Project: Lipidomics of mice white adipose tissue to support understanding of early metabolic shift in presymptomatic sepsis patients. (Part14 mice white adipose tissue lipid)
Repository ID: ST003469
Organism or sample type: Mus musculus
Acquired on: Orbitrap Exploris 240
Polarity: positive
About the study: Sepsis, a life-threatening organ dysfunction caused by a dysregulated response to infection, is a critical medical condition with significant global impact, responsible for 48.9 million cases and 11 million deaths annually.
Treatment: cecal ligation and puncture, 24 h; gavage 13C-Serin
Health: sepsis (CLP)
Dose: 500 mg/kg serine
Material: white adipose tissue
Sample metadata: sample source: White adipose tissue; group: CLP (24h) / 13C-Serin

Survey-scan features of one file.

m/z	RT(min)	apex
702.489	13.73	4.9e5
331.248	13.73	3.3e5
476.307	13.73	2.2e5
1228.008	13.75	2.3e6
679.482	13.75	1.7e6
642.596	13.75	1.1e6
656.564	13.75	9.1e5
1262.050	13.75	8.3e5
782.606	13.75	8.2e5
1274.006	13.75	7.6e5
964.781	13.75	6.9e5
747.468	13.75	5.8e5
1118.223	13.75	3.4e5
1285.275	13.75	3.2e5
725.511	13.76	2.6e6
1296.143	13.76	1.7e6
685.498	13.76	1.4e6
839.699	13.76	6.8e5
765.578	13.76	5.9e5
694.447	13.76	4.9e5
274.274	13.76	4.7e5
665.493	13.76	3.0e5
468.389	13.76	2.9e5
712.610	13.76	2.7e5
470.368	13.76	2.5e5
1233.093	13.77	2.2e6
1353.206	13.77	1.9e6
1352.207	13.77	1.1e6
690.605	13.77	9.5e5
1254.023	13.78	9.8e5
1235.099	13.78	8.9e5
654.575	13.78	5.1e5
992.740	13.78	4.0e5
236.168	13.78	3.2e5
693.565	13.79	2.6e6
980.333	13.79	1.5e6
1242.173	13.79	8.9e5
736.586	13.79	4.9e5
679.602	13.79	4.8e5
1447.160	13.79	4.7e5
936.750	13.79	4.6e5
368.425	13.79	3.5e5
566.570	13.79	3.1e5
203.086	13.80	2.3e6
705.498	13.80	1.8e6
889.233	13.80	1.0e6
1133.275	13.80	9.6e5
764.640	13.80	8.9e5
652.588	13.80	8.4e5
734.514	13.80	8.3e5
720.463	13.80	8.1e5
1139.251	13.80	7.8e5
953.300	13.80	7.2e5
227.450	13.80	6.2e5
1327.041	13.80	6.0e5
1132.272	13.80	5.0e5
1301.022	13.80	4.4e5
596.562	13.80	4.3e5
223.064	13.80	3.5e5
1280.040	13.81	2.2e6
682.579	13.81	1.2e6
714.602	13.81	1.2e6
1058.255	13.81	1.0e6
552.570	13.81	6.5e5
227.453	13.81	5.7e5
438.378	13.81	4.1e5
601.518	13.81	3.7e5
711.515	13.82	1.7e6
283.175	13.82	4.8e5
790.656	13.83	1.1e6
764.574	13.83	1.1e6
773.484	13.83	8.1e5
622.578	13.83	6.5e5
701.485	13.83	5.8e5
752.563	13.83	4.3e5
774.601	13.84	1.2e6
576.571	13.84	5.1e5
729.503	13.84	2.8e5
594.582	13.85	1.4e6
1086.160	13.85	7.7e5
1278.223	13.85	6.0e5
795.611	13.85	5.5e5
616.564	13.85	4.3e5
667.669	13.85	4.2e5
1219.256	13.85	4.0e5
1144.220	13.85	3.7e5
1206.237	13.85	3.2e5
616.463	13.85	2.5e5
1305.972	13.85	2.4e5
1075.288	13.87	2.2e6
728.582	13.87	1.6e6
1280.222	13.87	9.2e5
1088.159	13.87	8.7e5
832.662	13.87	7.5e5
1264.199	13.87	7.0e5
733.538	13.87	5.4e5
837.682	13.87	5.0e5
1204.240	13.87	4.5e5
537.535	13.87	4.3e5
1324.321	13.87	4.0e5
